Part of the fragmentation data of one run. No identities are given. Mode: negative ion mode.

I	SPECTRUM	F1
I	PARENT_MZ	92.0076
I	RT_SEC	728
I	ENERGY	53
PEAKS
* 63.0838 (1000)

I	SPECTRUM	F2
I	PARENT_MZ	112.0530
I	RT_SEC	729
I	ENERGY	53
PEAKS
* 73.8978 (21)
* 78.9590 (21)
* 89.0931 (20)
* 93.0511 (21)
* 112.0531 (1000)

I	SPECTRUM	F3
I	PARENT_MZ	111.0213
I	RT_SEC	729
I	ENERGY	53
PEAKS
* 78.9594 (1000)
* 90.0279 (45)
* 91.9921 (71)
* 111.0219 (187)

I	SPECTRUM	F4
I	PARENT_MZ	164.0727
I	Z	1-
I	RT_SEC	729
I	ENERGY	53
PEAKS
* 57.5352 (385)
* 59.4031 (388)
* 61.6832 (414)
* 91.6786 (389)
* 91.9912 (896)
* 134.5218 (419)
* 147.0471 (1000)
* 164.0733 (759)

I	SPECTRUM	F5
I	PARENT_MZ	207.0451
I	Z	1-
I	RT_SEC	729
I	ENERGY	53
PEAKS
* 70.0590 (741)
* 70.0880 (783)
* 81.8766 (804)
* 91.9927 (1000)
* 116.8876 (812)
* 151.1342 (882)

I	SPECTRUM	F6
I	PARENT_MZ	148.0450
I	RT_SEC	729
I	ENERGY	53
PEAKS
* 50.8185 (778)
* 62.0412 (802)
* 63.7231 (808)
* 91.9931 (952)
* 115.7187 (1000)

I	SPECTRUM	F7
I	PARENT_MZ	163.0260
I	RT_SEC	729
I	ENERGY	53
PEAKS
* 84.0020 (867)
* 86.1735 (933)
* 90.0328 (1000)
* 97.1725 (963)

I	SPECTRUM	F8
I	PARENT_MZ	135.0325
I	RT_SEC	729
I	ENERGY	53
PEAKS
* 65.0147 (440)
* 70.8786 (141)
* 75.0093 (199)
* 89.0255 (305)
* 91.9881 (171)
* 92.0263 (1000)
* 130.0451 (192)
* 135.0328 (657)

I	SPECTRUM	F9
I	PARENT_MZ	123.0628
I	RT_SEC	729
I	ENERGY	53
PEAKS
* 52.6202 (411)
* 57.4974 (442)
* 71.9025 (484)
* 83.5233 (466)
* 89.6541 (511)
* 91.9910 (1000)
* 97.1553 (599)

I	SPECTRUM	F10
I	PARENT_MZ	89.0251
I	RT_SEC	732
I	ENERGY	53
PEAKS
* 54.0466 (13)
* 71.0142 (23)
* 75.0231 (15)
* 77.9349 (14)
* 87.0095 (18)
* 89.0251 (1000)

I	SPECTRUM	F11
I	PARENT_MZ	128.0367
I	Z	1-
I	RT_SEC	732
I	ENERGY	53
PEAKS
* 53.0296 (96)
* 65.9244 (102)
* 74.9528 (92)
* 91.9870 (106)
* 91.9921 (219)
* 128.0369 (1000)

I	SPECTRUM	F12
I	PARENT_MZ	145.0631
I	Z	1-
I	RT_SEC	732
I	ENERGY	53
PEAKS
* 74.0251 (275)
* 84.0461 (300)
* 91.9933 (271)
* 101.0733 (758)
* 145.0633 (1000)

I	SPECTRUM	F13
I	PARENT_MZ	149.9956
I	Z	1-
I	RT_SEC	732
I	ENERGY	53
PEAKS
* 58.8117 (246)
* 63.5564 (273)
* 91.9915 (1000)
* 107.3852 (286)
* 112.2433 (275)
* 129.9963 (289)
* 145.2359 (256)
* 149.9961 (433)

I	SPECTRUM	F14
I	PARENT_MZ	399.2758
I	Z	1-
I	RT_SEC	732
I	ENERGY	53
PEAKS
* 88.1159 (853)
* 91.9893 (1000)
* 121.8838 (806)
* 135.1729 (917)
* 204.8000 (889)
* 215.2606 (890)
* 275.9424 (940)
* 354.7358 (911)

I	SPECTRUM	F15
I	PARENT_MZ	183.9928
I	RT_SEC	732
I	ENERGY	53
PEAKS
* 53.9570 (115)
* 68.9958 (1000)
* 69.9992 (572)
* 81.0705 (149)
* 91.9915 (137)
* 113.9903 (220)

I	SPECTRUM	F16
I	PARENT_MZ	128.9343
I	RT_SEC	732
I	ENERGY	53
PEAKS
* 51.1917 (389)
* 56.3121 (380)
* 57.3127 (375)
* 64.1665 (418)
* 84.9437 (1000)
* 110.8567 (397)

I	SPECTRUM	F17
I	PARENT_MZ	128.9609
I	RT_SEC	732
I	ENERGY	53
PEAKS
* 58.5545 (310)
* 79.9939 (340)
* 84.9439 (1000)
* 98.7662 (333)
* 106.7630 (384)
* 125.5399 (372)

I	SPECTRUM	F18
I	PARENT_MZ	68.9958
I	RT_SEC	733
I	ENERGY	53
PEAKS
* 56.4587 (1000)

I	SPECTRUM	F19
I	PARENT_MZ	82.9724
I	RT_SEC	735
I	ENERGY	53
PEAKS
* 57.0815 (662)
* 66.9594 (1000)
* 70.0104 (696)
* 76.0633 (661)

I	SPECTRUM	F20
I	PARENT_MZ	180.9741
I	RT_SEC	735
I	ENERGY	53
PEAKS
* 74.0355 (517)
* 91.0569 (594)
* 91.9907 (1000)
* 171.1039 (608)
* 172.1618 (557)

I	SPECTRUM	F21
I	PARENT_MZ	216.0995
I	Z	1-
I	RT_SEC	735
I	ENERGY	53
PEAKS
* 56.9762 (207)
* 88.0411 (1000)
* 91.9929 (514)
* 119.0756 (306)
* 131.1476 (264)
* 140.1828 (243)
* 163.1163 (253)
* 216.0999 (682)

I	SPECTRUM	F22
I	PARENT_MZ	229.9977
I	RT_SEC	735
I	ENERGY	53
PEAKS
* 68.9958 (1000)
* 69.9994 (282)
* 91.9930 (304)
* 112.9872 (128)
* 113.9903 (127)
* 131.9056 (90)

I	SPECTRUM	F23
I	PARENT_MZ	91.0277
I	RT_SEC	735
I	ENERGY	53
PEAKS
* 52.7409 (757)
* 54.4129 (843)
* 56.1169 (929)
* 66.7090 (1000)
* 82.8211 (973)

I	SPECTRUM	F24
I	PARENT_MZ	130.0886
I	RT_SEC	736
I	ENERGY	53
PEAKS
* 53.9367 (70)
* 61.9884 (1000)
* 69.0143 (87)
* 88.0411 (214)
* 107.0888 (89)
* 130.0886 (114)

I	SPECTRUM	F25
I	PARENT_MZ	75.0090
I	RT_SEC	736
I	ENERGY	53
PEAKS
* 71.5899 (126)
* 75.0091 (1000)

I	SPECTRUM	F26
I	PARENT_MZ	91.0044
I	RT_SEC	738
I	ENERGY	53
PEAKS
* 52.7058 (1000)
* 62.1988 (991)
* 66.5958 (773)
* 82.7366 (898)

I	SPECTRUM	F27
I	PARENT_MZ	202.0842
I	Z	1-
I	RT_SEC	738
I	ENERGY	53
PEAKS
* 66.9035 (324)
* 77.0551 (320)
* 88.0410 (1000)
* 98.0259 (478)
* 120.0753 (382)

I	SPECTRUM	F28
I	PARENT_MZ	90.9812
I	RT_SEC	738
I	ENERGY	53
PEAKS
* 62.0870 (909)
* 62.9943 (1000)
* 79.0589 (850)
* 84.9855 (929)

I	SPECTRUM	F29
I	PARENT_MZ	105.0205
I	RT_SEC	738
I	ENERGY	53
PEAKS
* 59.0138 (1000)
* 64.0152 (171)
* 70.9954 (204)
* 105.0207 (539)

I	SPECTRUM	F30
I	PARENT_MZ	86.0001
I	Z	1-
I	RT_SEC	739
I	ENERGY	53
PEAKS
* 52.7966 (173)
* 60.6225 (171)
* 63.0263 (166)
* 86.0003 (1000)

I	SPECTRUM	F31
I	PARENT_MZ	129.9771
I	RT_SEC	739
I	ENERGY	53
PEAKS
* 61.9884 (1000)
* 82.0565 (92)
* 88.0412 (318)
* 91.9895 (122)
* 91.9943 (96)
* 94.8875 (94)

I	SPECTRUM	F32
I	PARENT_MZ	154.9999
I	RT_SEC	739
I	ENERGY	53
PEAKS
* 55.0190 (1000)
* 86.0230 (925)
* 147.9126 (907)
* 152.1732 (945)

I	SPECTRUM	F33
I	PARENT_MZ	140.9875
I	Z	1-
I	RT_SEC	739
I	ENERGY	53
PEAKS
* 53.3124 (570)
* 66.9021 (521)
* 82.1785 (525)
* 91.9908 (1000)
* 106.7559 (641)

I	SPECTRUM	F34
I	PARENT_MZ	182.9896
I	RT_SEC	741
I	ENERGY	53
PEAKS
* 68.9959 (1000)
* 112.9871 (243)

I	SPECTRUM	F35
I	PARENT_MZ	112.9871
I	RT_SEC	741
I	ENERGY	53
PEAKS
* 68.9959 (1000)
* 112.9871 (48)

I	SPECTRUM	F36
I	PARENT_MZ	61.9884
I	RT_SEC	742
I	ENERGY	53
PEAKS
* 61.9884 (1000)

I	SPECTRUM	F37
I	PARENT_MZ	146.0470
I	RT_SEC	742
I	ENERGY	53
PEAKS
* 61.9885 (677)
* 79.9816 (555)
* 101.0545 (615)
* 102.0573 (1000)
* 135.9411 (630)

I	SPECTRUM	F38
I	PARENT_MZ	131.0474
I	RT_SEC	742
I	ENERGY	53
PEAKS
* 55.2560 (303)
* 69.7067 (341)
* 70.3988 (262)
* 73.6400 (299)
* 74.5566 (287)
* 91.9921 (1000)
* 111.2739 (302)
* 114.0215 (487)
* 125.0740 (283)

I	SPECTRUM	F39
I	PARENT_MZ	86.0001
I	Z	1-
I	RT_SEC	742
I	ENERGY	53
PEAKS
* 54.9600 (840)
* 58.6754 (818)
* 60.4367 (999)
* 76.9578 (962)
* 77.9289 (1000)
* 78.5425 (898)

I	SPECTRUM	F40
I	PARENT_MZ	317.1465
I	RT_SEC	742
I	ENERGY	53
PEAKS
* 51.0621 (313)
* 91.9912 (1000)
* 101.0734 (675)
* 106.9123 (363)
* 115.0653 (357)
* 206.1716 (358)
* 223.8398 (365)

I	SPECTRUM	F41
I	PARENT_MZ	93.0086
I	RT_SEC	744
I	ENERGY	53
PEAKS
* 65.0147 (1000)

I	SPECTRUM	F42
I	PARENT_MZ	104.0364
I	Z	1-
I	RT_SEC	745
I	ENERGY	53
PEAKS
* 65.0797 (55)
* 66.0905 (57)
* 72.0094 (670)
* 74.0250 (1000)
* 104.0366 (561)

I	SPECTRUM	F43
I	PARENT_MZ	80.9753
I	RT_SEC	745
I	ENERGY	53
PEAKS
* 51.1039 (815)
* 60.7582 (969)
* 60.8663 (893)
* 66.3096 (1000)
* 67.3303 (990)
* 76.9648 (924)

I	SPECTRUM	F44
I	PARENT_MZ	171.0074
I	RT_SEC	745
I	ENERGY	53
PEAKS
* 78.9595 (1000)

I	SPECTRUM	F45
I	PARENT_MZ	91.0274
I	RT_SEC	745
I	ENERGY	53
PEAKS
* 62.6479 (1000)
* 75.0932 (990)

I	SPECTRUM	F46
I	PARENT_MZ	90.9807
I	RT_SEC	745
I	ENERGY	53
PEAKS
* 50.5920 (843)
* 73.7450 (986)
* 75.1274 (930)
* 76.1919 (1000)

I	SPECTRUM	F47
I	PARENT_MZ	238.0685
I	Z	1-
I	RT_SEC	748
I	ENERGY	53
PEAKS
* 61.9883 (1000)
* 91.9920 (94)
* 92.0675 (58)
* 128.8330 (70)

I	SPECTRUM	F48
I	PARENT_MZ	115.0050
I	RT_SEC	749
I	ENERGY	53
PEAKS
* 52.9671 (664)
* 60.0307 (667)
* 71.0196 (743)
* 91.9905 (1000)

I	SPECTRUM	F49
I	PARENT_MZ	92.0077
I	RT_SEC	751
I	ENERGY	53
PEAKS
* 51.3346 (841)
* 51.5503 (917)
* 53.6821 (899)
* 77.1297 (1000)

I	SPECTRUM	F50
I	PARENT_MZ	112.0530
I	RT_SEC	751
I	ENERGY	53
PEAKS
* 53.9333 (13)
* 91.9882 (20)
* 93.0561 (16)
* 112.0531 (1000)

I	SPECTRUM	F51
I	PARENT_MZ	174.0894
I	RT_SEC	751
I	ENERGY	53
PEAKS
* 131.0840 (1000)

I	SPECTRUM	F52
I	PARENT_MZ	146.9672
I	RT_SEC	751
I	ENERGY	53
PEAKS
* 61.9883 (1000)
* 69.0354 (44)
* 91.9914 (42)

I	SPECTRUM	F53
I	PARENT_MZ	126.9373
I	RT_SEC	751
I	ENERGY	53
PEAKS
* 60.0838 (129)
* 73.0118 (143)
* 82.9466 (1000)
* 91.9470 (154)
* 91.9899 (265)

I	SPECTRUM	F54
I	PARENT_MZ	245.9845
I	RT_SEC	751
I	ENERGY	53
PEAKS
* 61.9883 (1000)
* 62.8709 (42)
* 100.7848 (50)
* 173.7446 (59)

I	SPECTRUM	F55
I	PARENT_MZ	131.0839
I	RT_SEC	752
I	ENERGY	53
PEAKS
* 51.6074 (489)
* 55.3305 (433)
* 77.2841 (458)
* 87.4713 (452)
* 88.4869 (554)
* 101.4169 (511)
* 103.5711 (469)
* 110.8081 (463)
* 124.5879 (578)
* 131.0837 (1000)

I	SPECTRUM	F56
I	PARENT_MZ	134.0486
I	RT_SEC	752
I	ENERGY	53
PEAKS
* 63.9175 (155)
* 72.0176 (192)
* 91.9922 (312)
* 107.0374 (532)
* 116.0085 (201)
* 129.0234 (169)
* 134.0486 (1000)

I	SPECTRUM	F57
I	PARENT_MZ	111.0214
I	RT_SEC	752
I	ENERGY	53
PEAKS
* 72.0455 (77)
* 78.9594 (1000)
* 91.9934 (100)
* 111.0213 (162)

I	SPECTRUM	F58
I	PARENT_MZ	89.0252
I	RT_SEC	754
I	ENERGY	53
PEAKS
* 64.3402 (15)
* 71.0141 (16)
* 86.7340 (13)
* 87.0091 (25)
* 89.0251 (1000)

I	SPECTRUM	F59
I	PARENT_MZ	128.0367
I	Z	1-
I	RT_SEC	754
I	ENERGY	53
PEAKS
* 52.5479 (111)
* 91.9911 (324)
* 128.0368 (1000)

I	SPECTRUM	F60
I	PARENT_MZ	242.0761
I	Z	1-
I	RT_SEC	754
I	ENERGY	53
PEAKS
* 75.0329 (106)
* 80.8726 (116)
* 91.9900 (180)
* 131.0840 (1000)
* 202.9367 (125)

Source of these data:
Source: Mus musculus
Instrument: Thermo Q Exactive Orbitrap
Study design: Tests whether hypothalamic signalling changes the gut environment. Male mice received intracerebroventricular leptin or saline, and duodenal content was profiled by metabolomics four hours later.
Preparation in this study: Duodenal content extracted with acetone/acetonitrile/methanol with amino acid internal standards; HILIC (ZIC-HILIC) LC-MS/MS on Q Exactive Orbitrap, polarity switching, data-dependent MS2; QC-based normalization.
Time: 4 h after injection
Material: duodenum intestinal content
Treatment: vehicle (saline)
This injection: chromatography: HILIC; Merck SeQuant ZIC-HILIC (150 x 2.1 mm, 5 µm)
Title: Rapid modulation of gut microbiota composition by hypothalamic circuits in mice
